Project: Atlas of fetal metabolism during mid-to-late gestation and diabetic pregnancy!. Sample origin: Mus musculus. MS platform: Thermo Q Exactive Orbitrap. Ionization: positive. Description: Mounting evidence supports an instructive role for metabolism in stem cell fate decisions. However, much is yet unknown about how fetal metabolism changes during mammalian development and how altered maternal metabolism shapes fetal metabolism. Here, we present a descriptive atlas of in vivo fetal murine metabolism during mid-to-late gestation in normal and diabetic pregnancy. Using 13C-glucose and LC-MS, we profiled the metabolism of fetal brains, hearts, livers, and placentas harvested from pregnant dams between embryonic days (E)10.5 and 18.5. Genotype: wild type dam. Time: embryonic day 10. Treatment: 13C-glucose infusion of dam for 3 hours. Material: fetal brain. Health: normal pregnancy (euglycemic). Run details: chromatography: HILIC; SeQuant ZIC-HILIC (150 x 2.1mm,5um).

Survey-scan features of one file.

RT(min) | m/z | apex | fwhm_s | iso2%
10.35 | 118.0723 | 8.3e3 | 66 | -
10.35 | 134.0811 | 7.6e3 | 125 | -
10.35 | 253.1795 | 6.6e3 | 62 | -
10.35 | 288.2529 | 6.2e3 | 24 | -
10.35 | 100.0397 | 5.9e3 | 112 | -
10.35 | 190.9572 | 5.4e3 | 52 | -
10.41 | 711.1253 | 1.1e5 | 17 | 20
10.41 | 263.0868 | 1.1e5 | 17 | -
10.41 | 733.1072 | 5.6e4 | 21 | -
10.41 | 243.1373 | 1.6e4 | 86 | -
10.41 | 212.0690 | 1.4e4 | 48 | -
10.41 | 104.0824 | 1.1e4 | 106 | -
10.41 | 285.0689 | 9.8e3 | 14 | -
10.41 | 173.1169 | 6.8e3 | 112 | -
10.41 | 201.1233 | 6.4e3 | 52 | -
10.41 | 99.0557 | 6.2e3 | 62 | -
10.46 | 262.0501 | 7.9e4 | 82 | -
10.46 | 248.0760 | 7.2e4 | 17 | -
10.46 | 249.0712 | 6.5e4 | 17 | -
10.46 | 212.1404 | 1.8e4 | 52 | -
10.46 | 244.1174 | 1.5e4 | 162 | -
10.46 | 831.0798 | 1.4e4 | 21 | -
10.46 | 245.0766 | 1.3e4 | 14 | -
10.46 | 290.0718 | 1.2e4 | 34 | -
10.46 | 271.0529 | 1.2e4 | 14 | -
10.46 | 217.9879 | 9.1e3 | 21 | -
10.46 | 202.1071 | 8.9e3 | 287 | -
10.46 | 188.0917 | 6.4e3 | 115 | -
10.46 | 340.0275 | 5.5e3 | 17 | -
10.52 | 212.1755 | 1.1e5 | 38 | -
10.52 | 142.9385 | 1.1e5 | 24 | -
10.52 | 176.9613 | 8.5e4 | 31 | -
10.52 | 198.9432 | 6.0e4 | 34 | -
10.52 | 137.9832 | 5.9e4 | 17 | -
10.52 | 193.9880 | 4.3e4 | 24 | -
10.52 | 252.9767 | 4.2e4 | 14 | -
10.52 | 257.9319 | 3.8e4 | 17 | -
10.52 | 262.8875 | 2.9e4 | 17 | -
10.52 | 133.0277 | 2.6e4 | 14 | -
10.52 | 158.9124 | 2.2e4 | 21 | -
10.52 | 260.0009 | 2.1e4 | 21 | -
10.52 | 240.9150 | 1.8e4 | 28 | -
10.52 | 318.8919 | 1.7e4 | 24 | -
10.52 | 316.9511 | 1.4e4 | 21 | -
10.52 | 262.8965 | 1.4e4 | 28 | -
10.52 | 218.9747 | 1.1e4 | 17 | -
10.52 | 202.9973 | 8.6e3 | 13 | -
10.52 | 120.9662 | 8.5e3 | 14 | -
10.52 | 239.9700 | 8.0e3 | 28 | -
10.52 | 251.9931 | 7.5e3 | 17 | -
10.58 | 212.0098 | 4.9e4 | 38 | -
10.58 | 183.9650 | 1.9e4 | 21 | -
10.58 | 244.0231 | 1.7e4 | 21 | -
10.58 | 164.9204 | 1.5e4 | 28 | -
10.58 | 250.0377 | 1.4e4 | 28 | -
10.58 | 264.0531 | 1.3e4 | 24 | -
10.58 | 300.9736 | 1.1e4 | 21 | -
10.58 | 254.9386 | 1.1e4 | 62 | -
10.58 | 293.0971 | 1.1e4 | 21 | -
10.58 | 621.9400 | 1.0e4 | 24 | -
10.58 | 224.9781 | 9.9e3 | 17 | -
10.58 | 262.1432 | 9.8e3 | 326 | -
10.58 | 152.0916 | 7.3e3 | 24 | -
10.58 | 216.1229 | 6.4e3 | 55 | -
10.58 | 240.9564 | 6.3e3 | 13 | -
10.58 | 174.0759 | 5.5e3 | 24 | -
10.63 | 484.9747 | 8.7e4 | 24 | 23
10.63 | 506.9579 | 6.8e4 | 24 | 24
10.63 | 505.0115 | 6.5e4 | 24 | -
10.63 | 507.0182 | 4.9e4 | 24 | -
10.63 | 444.0306 | 4.4e4 | 24 | 18
10.63 | 523.9707 | 2.9e4 | 28 | -
10.63 | 487.9848 | 2.0e4 | 17 | -
10.63 | 509.9678 | 1.5e4 | 21 | -
10.63 | 511.9746 | 1.3e4 | 24 | -
10.63 | 489.9917 | 1.3e4 | 21 | -
10.63 | 254.1609 | 1.2e4 | 35 | -
10.63 | 550.9805 | 1.1e4 | 17 | -
10.63 | 564.9972 | 1.0e4 | 21 | -
10.63 | 599.9780 | 9.1e3 | 17 | -
10.63 | 447.0409 | 8.1e3 | 17 | -
10.63 | 140.0211 | 5.6e3 | 84 | -
10.69 | 164.1280 | 6.0e4 | 28 | -
10.69 | 547.9707 | 4.1e4 | 24 | -
10.69 | 192.0502 | 2.7e4 | 17 | -
10.69 | 210.0610 | 1.9e4 | 17 | -
10.69 | 310.0079 | 1.6e4 | 17 | -
10.69 | 528.9404 | 1.4e4 | 24 | -
10.69 | 506.9430 | 1.4e4 | 21 | -
10.69 | 549.9775 | 1.3e4 | 21 | -
10.69 | 314.1703 | 1.1e4 | 69 | -
10.69 | 604.9192 | 9.8e3 | 24 | -
10.69 | 563.9478 | 9.2e3 | 21 | -
10.69 | 626.9034 | 8.9e3 | 24 | -
10.69 | 220.1818 | 7.0e3 | 72 | -
10.69 | 552.9870 | 6.3e3 | 14 | -
10.75 | 264.0710 | 3.3e4 | 17 | -
10.75 | 215.0158 | 2.3e4 | 21 | -
10.75 | 270.1806 | 9.9e3 | 103 | -
10.75 | 189.1308 | 8.1e3 | 14 | -
10.81 | 175.1440 | 1.2e4 | 28 | -
10.81 | 115.0755 | 7.4e3 | 69 | -
10.86 | 369.2488 | 5.4e4 | 25 | -
10.86 | 133.0908 | 1.9e4 | 28 | -
10.86 | 185.1284 | 1.8e4 | 25 | -
10.86 | 212.1114 | 1.3e4 | 67 | -
10.86 | 213.1208 | 1.3e4 | 32 | -
10.86 | 112.0508 | 6.0e3 | 63 | -
10.86 | 156.0250 | 5.6e3 | 31 | -
10.86 | 280.9346 | 4.7e3 | 67 | -
10.92 | 341.0025 | 1.6e4 | 38 | -
10.92 | 297.9159 | 1.2e4 | 67 | -
10.92 | 179.1283 | 1.1e4 | 21 | -
10.92 | 380.8571 | 9.5e3 | 56 | -
10.92 | 347.0227 | 8.2e3 | 21 | -
10.92 | 258.1559 | 7.3e3 | 14 | -
10.92 | 362.9844 | 6.7e3 | 42 | -
10.92 | 322.9921 | 6.3e3 | 24 | -
10.98 | 155.0789 | 1.1e5 | 28 | 5
10.98 | 483.9910 | 1.0e5 | 24 | 11
10.98 | 357.2488 | 5.0e4 | 24 | -
10.98 | 344.1842 | 4.7e4 | 21 | -
10.98 | 136.1071 | 2.3e4 | 24 | -
10.98 | 177.0609 | 2.3e4 | 24 | -
10.98 | 275.0371 | 1.6e4 | 21 | -
10.98 | 505.9735 | 1.5e4 | 28 | -
10.98 | 177.0868 | 1.4e4 | 28 | -
10.98 | 196.0929 | 1.1e4 | 21 | -
10.98 | 522.9871 | 9.9e3 | 17 | -
10.98 | 118.1003 | 9.3e3 | 76 | -
10.98 | 487.0005 | 8.6e3 | 14 | -
10.98 | 319.8974 | 6.0e3 | 49 | -
10.98 | 275.9340 | 6.0e3 | 17 | -
10.98 | 357.9330 | 5.5e3 | 31 | -
10.98 | 113.0712 | 5.3e3 | 24 | -
10.98 | 169.0969 | 4.8e3 | 38 | -
10.98 | 159.1239 | 4.8e3 | 38 | -
11.04 | 306.0925 | 2.0e5 | 17 | -
11.04 | 328.0744 | 7.1e4 | 17 | -
11.04 | 133.0561 | 6.9e4 | 28 | -
11.04 | 134.0943 | 4.0e4 | 28 | -
11.04 | 133.1013 | 2.6e4 | 28 | -
11.04 | 163.1076 | 1.8e4 | 31 | -
11.04 | 70.0658 | 1.8e4 | 17 | -
11.04 | 133.1039 | 1.5e4 | 24 | -
11.04 | 133.0755 | 1.5e4 | 17 | -
11.04 | 505.9587 | 1.5e4 | 31 | -
11.04 | 253.0552 | 1.4e4 | 21 | -
11.04 | 171.0531 | 1.3e4 | 28 | -
11.04 | 438.1822 | 1.2e4 | 14 | -
11.04 | 344.0487 | 1.1e4 | 14 | -
11.04 | 188.1755 | 1.0e4 | 59 | -
11.04 | 195.0590 | 9.2e3 | 24 | -
11.04 | 344.0128 | 7.7e3 | 24 | -
11.04 | 253.0967 | 7.4e3 | 17 | -
11.04 | 253.0429 | 7.3e3 | 14 | -
11.04 | 373.0139 | 7.3e3 | 14 | -
11.04 | 379.9149 | 6.0e3 | 49 | -
11.04 | 187.1076 | 6.0e3 | 81 | -
11.04 | 286.2008 | 5.2e3 | 56 | -
11.04 | 200.1643 | 5.1e3 | 60 | -
11.10 | 133.0797 | 5.5e4 | 21 | -
11.10 | 133.0918 | 3.9e4 | 28 | -
11.10 | 133.1392 | 3.5e4 | 24 | -
11.10 | 116.0374 | 1.6e4 | 24 | -
11.10 | 174.1600 | 1.6e4 | 38 | -
11.10 | 133.0860 | 1.3e4 | 17 | -
11.10 | 303.9203 | 7.5e3 | 60 | -
11.10 | 204.0072 | 6.9e3 | 67 | -
11.10 | 452.0120 | 4.3e3 | 38 | -
11.15 | 306.0747 | 1.2e5 | 17 | -
11.15 | 133.1167 | 2.3e4 | 28 | -
11.15 | 158.9219 | 2.0e4 | 77 | -
11.15 | 300.8909 | 1.7e4 | 70 | -
11.15 | 243.1573 | 1.3e4 | 25 | -
11.15 | 133.1186 | 8.7e3 | 21 | -
11.15 | 177.9573 | 6.8e3 | 74 | -
11.15 | 340.8833 | 6.7e3 | 46 | -
11.15 | 142.1225 | 5.8e3 | 38 | -
11.15 | 182.1174 | 4.9e3 | 28 | -
11.15 | 278.8801 | 4.8e3 | 46 | -
11.21 | 201.9725 | 2.6e4 | 74 | -
11.21 | 424.1011 | 2.4e4 | 17 | -
11.21 | 328.0568 | 2.3e4 | 21 | -
11.21 | 372.0343 | 1.7e4 | 28 | -
11.21 | 354.0351 | 1.3e4 | 70 | -
11.21 | 242.9066 | 8.1e3 | 60 | -
11.21 | 190.1315 | 6.7e3 | 14 | -
11.21 | 196.1177 | 6.0e3 | 42 | -
11.21 | 404.8641 | 5.3e3 | 46 | -
11.21 | 178.9860 | 5.1e3 | 70 | -
11.21 | 206.0551 | 4.4e3 | 25 | -
11.27 | 142.9480 | 1.4e5 | 77 | -
11.27 | 203.0065 | 6.5e4 | 81 | -
11.27 | 262.9064 | 2.3e4 | 70 | -
11.27 | 375.9375 | 7.0e3 | 63 | -
11.27 | 218.1498 | 6.4e3 | 25 | -
11.27 | 200.2008 | 6.0e3 | 63 | -
11.33 | 164.9299 | 4.3e4 | 70 | -
11.33 | 220.9249 | 3.5e4 | 74 | -
11.33 | 217.9499 | 3.3e4 | 77 | -
11.33 | 372.2153 | 3.3e4 | 21 | -
11.33 | 183.1101 | 3.2e4 | 21 | -
11.33 | 161.1821 | 2.2e4 | 14 | -
11.33 | 144.1018 | 1.5e4 | 70 | -
11.33 | 161.1212 | 1.5e4 | 21 | -
11.33 | 281.0867 | 1.3e4 | 21 | -
11.33 | 212.0745 | 1.2e4 | 25 | -
11.33 | 157.1698 | 9.8e3 | 63 | -
11.33 | 161.1226 | 8.6e3 | 18 | -
11.33 | 161.1339 | 8.4e3 | 18 | -
11.33 | 205.0924 | 8.2e3 | 18 | -
11.33 | 322.9647 | 7.3e3 | 67 | -
11.33 | 249.1957 | 5.3e3 | 63 | -
11.33 | 176.9234 | 5.2e3 | 35 | -
11.33 | 104.0673 | 4.9e3 | 35 | -
11.39 | 242.9989 | 2.2e4 | 74 | -
11.39 | 223.9541 | 2.0e4 | 67 | -
11.39 | 162.1254 | 1.4e4 | 21 | -
11.39 | 239.9320 | 1.3e4 | 67 | -
11.39 | 180.9038 | 1.0e4 | 70 | -
11.39 | 205.0041 | 9.1e3 | 74 | -
11.39 | 188.1390 | 8.2e3 | 21 | -
11.39 | 280.9833 | 7.8e3 | 67 | -
11.39 | 277.0942 | 6.4e3 | 46 | -
11.39 | 405.1987 | 5.9e3 | 35 | -
11.39 | 303.0684 | 5.3e3 | 14 | -
11.39 | 205.1181 | 5.1e3 | 46 | -
11.39 | 104.0745 | 4.9e3 | 25 | -
11.45 | 128.0819 | 6.9e3 | 53 | -
11.51 | 598.0668 | 6.9e4 | 18 | 28
11.51 | 604.0868 | 2.4e4 | 18 | -
11.51 | 405.0086 | 1.8e4 | 21 | -
11.51 | 601.0768 | 1.6e4 | 21 | -
11.51 | 603.0836 | 9.7e3 | 14 | -
11.51 | 143.0484 | 4.9e3 | 39 | -
11.56 | 603.0229 | 2.3e4 | 21 | -
11.56 | 212.1342 | 1.2e4 | 28 | -
11.56 | 609.0436 | 8.0e3 | 14 | -
11.56 | 625.0051 | 7.8e3 | 14 | -
11.56 | 168.9459 | 7.5e3 | 56 | -
11.56 | 180.0617 | 5.8e3 | 39 | -
11.56 | 230.1746 | 3.4e3 | 25 | -
11.62 | 160.1079 | 1.7e4 | 42 | -
11.62 | 144.9273 | 1.5e4 | 67 | -
11.62 | 202.9214 | 8.5e3 | 56 | -
11.62 | 183.9746 | 7.9e3 | 70 | -
11.62 | 236.8986 | 5.2e3 | 42 | -
11.62 | 138.0661 | 4.8e3 | 25 | -
11.62 | 274.9935 | 4.8e3 | 39 | -
11.62 | 238.8978 | 4.1e3 | 21 | -
11.62 | 351.9368 | 3.6e3 | 14 | -
11.68 | 284.1963 | 7.6e4 | 35 | -
11.68 | 162.9289 | 1.1e4 | 70 | -
11.68 | 163.0326 | 1.0e4 | 60 | -
11.68 | 428.2746 | 9.5e3 | 32 | -
11.68 | 222.9205 | 9.0e3 | 60 | -
11.68 | 197.0084 | 6.8e3 | 49 | -
11.68 | 527.0070 | 6.3e3 | 18 | -
11.68 | 212.0331 | 5.6e3 | 42 | -
11.68 | 563.9758 | 5.4e3 | 18 | -
11.68 | 273.9595 | 5.3e3 | 42 | -
11.68 | 216.1229 | 4.3e3 | 25 | -
11.68 | 346.9813 | 4.0e3 | 28 | -
11.68 | 135.0804 | 3.8e3 | 18 | -
11.68 | 193.0017 | 3.8e3 | 14 | -
11.74 | 523.9971 | 3.7e4 | 32 | 20
11.74 | 128.9535 | 2.7e4 | 70 | -
11.74 | 120.9724 | 1.5e4 | 56 | -
11.74 | 256.0586 | 1.2e4 | 74 | -
11.74 | 186.9439 | 1.1e4 | 46 | -
11.74 | 297.9609 | 1.0e4 | 118 | -
11.74 | 216.1704 | 9.6e3 | 14 | -
11.74 | 219.9830 | 7.7e3 | 87 | -
11.74 | 380.8936 | 6.6e3 | 70 | -
11.74 | 339.2637 | 5.8e3 | 18 | -
11.74 | 250.9938 | 5.2e3 | 42 | -
11.74 | 136.9497 | 5.0e3 | 28 | -
11.74 | 320.9269 | 4.8e3 | 25 | -
11.74 | 232.1177 | 4.4e3 | 21 | -
11.74 | 402.8753 | 4.1e3 | 14 | -
11.74 | 275.9341 | 3.9e3 | 18 | -
11.80 | 209.0688 | 1.3e4 | 62 | -
11.80 | 96.9577 | 7.6e3 | 63 | -
11.80 | 274.0565 | 7.2e3 | 49 | -
11.80 | 171.1722 | 5.7e3 | 53 | -
11.80 | 202.0684 | 5.5e3 | 32 | -
11.80 | 396.9151 | 4.9e3 | 18 | -
11.80 | 322.9093 | 4.7e3 | 25 | -
11.80 | 221.0739 | 3.8e3 | 14 | -
11.86 | 325.1599 | 6.7e4 | 28 | -
11.86 | 137.0709 | 4.5e4 | 28 | -
11.86 | 487.2124 | 2.0e4 | 31 | -
11.92 | 257.1527 | 2.3e5 | 38 | 6
11.92 | 212.0638 | 5.9e4 | 14 | -
11.92 | 251.1597 | 3.7e4 | 24 | -
11.92 | 84.0812 | 3.3e4 | 11 | -
11.92 | 347.1416 | 1.7e4 | 24 | -
11.92 | 253.1663 | 1.1e4 | 21 | -
11.92 | 260.1713 | 1.1e4 | 17 | -
11.98 | 212.1779 | 7.9e4 | 17 | -
11.98 | 231.0689 | 2.7e4 | 34 | -
11.98 | 387.0296 | 1.8e4 | 30 | -
11.98 | 283.0361 | 1.7e4 | 27 | -
11.98 | 252.1633 | 1.4e4 | 24 | -
11.98 | 387.0175 | 1.1e4 | 27 | -
11.98 | 229.1541 | 9.7e3 | 134 | -
11.98 | 346.0447 | 7.3e3 | 24 | -
11.98 | 253.1795 | 6.5e3 | 53 | -
11.98 | 300.2011 | 6.4e3 | 30 | -
11.98 | 206.1391 | 5.3e3 | 42 | -
12.03 | 147.1594 | 2.5e5 | 27 | -
12.03 | 212.0598 | 1.1e5 | 17 | -
12.03 | 267.0711 | 8.8e4 | 30 | -
12.03 | 289.0531 | 5.8e4 | 30 | -
12.03 | 267.0588 | 4.2e4 | 34 | -
12.03 | 204.1342 | 2.0e4 | 24 | -
12.03 | 353.1464 | 2.0e4 | 27 | -
12.03 | 173.1092 | 1.8e4 | 27 | -
12.03 | 324.0625 | 1.7e4 | 30 | -
12.03 | 255.0972 | 1.6e4 | 31 | -
12.03 | 365.0350 | 1.6e4 | 30 | -
12.03 | 225.0519 | 1.6e4 | 37 | -
12.03 | 212.0745 | 1.5e4 | 38 | -
12.03 | 212.0497 | 1.4e4 | 40 | -
12.03 | 367.0304 | 1.4e4 | 30 | -
12.03 | 169.1524 | 1.0e4 | 24 | -
12.03 | 244.0965 | 9.5e3 | 21 | -
12.03 | 571.1192 | 9.2e3 | 26 | -
12.03 | 146.1174 | 8.8e3 | 169 | -
12.03 | 380.1700 | 7.2e3 | 33 | -
12.03 | 189.0813 | 7.2e3 | 20 | -
12.09 | 148.1098 | 2.2e5 | 27 | 7
12.09 | 147.0669 | 1.8e5 | 27 | -
12.09 | 315.1997 | 1.8e5 | 24 | -
12.09 | 147.1079 | 1.7e5 | 17 | -
12.09 | 147.1188 | 1.7e5 | 27 | -
12.09 | 147.1302 | 1.5e5 | 27 | -
12.09 | 84.0813 | 1.0e5 | 13 | -
12.09 | 337.1815 | 7.2e4 | 24 | -
12.09 | 129.1023 | 6.9e4 | 27 | -
12.09 | 267.1123 | 5.8e4 | 34 | -
12.09 | 359.1635 | 4.0e4 | 24 | -
12.09 | 331.1644 | 4.0e4 | 27 | -
12.09 | 317.2177 | 3.6e4 | 30 | -
12.09 | 435.1583 | 3.3e4 | 21 | -
12.09 | 477.2699 | 3.1e4 | 17 | -
12.09 | 337.1693 | 3.0e4 | 27 | -
12.09 | 207.0917 | 2.6e4 | 30 | -
12.09 | 207.0506 | 2.4e4 | 30 | -
12.09 | 429.1414 | 2.3e4 | 21 | -
12.09 | 435.1454 | 2.3e4 | 24 | -
12.09 | 413.1765 | 2.3e4 | 24 | -
12.09 | 511.1550 | 2.1e4 | 21 | -
12.09 | 559.2690 | 2.1e4 | 17 | -
12.09 | 423.1820 | 2.0e4 | 33 | -
12.09 | 130.0700 | 1.9e4 | 23 | -
12.09 | 483.2743 | 1.9e4 | 17 | -
12.09 | 475.1686 | 1.5e4 | 17 | -
12.09 | 457.1400 | 1.5e4 | 17 | -
12.09 | 402.1638 | 1.5e4 | 24 | -
12.09 | 399.1437 | 1.3e4 | 45 | -
12.09 | 499.2518 | 1.2e4 | 13 | -
12.09 | 157.1222 | 1.2e4 | 385 | -
12.09 | 478.1590 | 1.1e4 | 24 | -
12.09 | 575.2464 | 1.1e4 | 13 | -
12.09 | 377.1614 | 1.0e4 | 17 | -
12.09 | 451.1229 | 1.0e4 | 17 | -
12.09 | 305.0270 | 9.8e3 | 24 | -
12.09 | 307.0506 | 7.8e3 | 13 | -
12.09 | 216.0662 | 7.3e3 | 56 | -
12.09 | 82.0142 | 6.7e3 | 52 | -
12.09 | 331.1731 | 6.4e3 | 13 | -
12.14 | 147.1067 | 1.9e5 | 27 | -
12.14 | 191.1024 | 1.4e5 | 27 | -
12.14 | 147.1615 | 1.3e5 | 30 | -
12.14 | 185.0685 | 1.2e5 | 24 | -
12.14 | 315.1871 | 9.3e4 | 24 | 14
12.14 | 212.1312 | 8.7e4 | 33 | -
12.14 | 147.0873 | 8.3e4 | 13 | -
12.14 | 147.1370 | 7.0e4 | 27 | -
12.14 | 147.1040 | 6.5e4 | 27 | -
12.14 | 147.1205 | 5.8e4 | 30 | -
12.14 | 413.1636 | 5.6e4 | 24 | -
12.14 | 213.0940 | 5.6e4 | 53 | -
12.14 | 251.1347 | 5.6e4 | 34 | 21
12.14 | 210.1085 | 5.2e4 | 30 | -
12.14 | 340.1895 | 3.1e4 | 27 | -
12.14 | 345.0483 | 2.6e4 | 34 | -
12.14 | 461.2923 | 2.5e4 | 17 | -
12.14 | 150.1203 | 2.0e4 | 91 | -
12.14 | 581.2514 | 1.9e4 | 17 | -
12.14 | 311.0350 | 1.8e4 | 37 | -
12.14 | 130.0465 | 1.7e4 | 23 | -
12.14 | 112.0759 | 1.7e4 | 24 | -
12.14 | 369.0557 | 1.6e4 | 27 | -
12.14 | 130.1022 | 1.5e4 | 24 | -
12.14 | 151.0964 | 1.5e4 | 484 | -
12.14 | 169.0705 | 1.3e4 | 24 | -
12.14 | 380.1815 | 1.2e4 | 17 | -
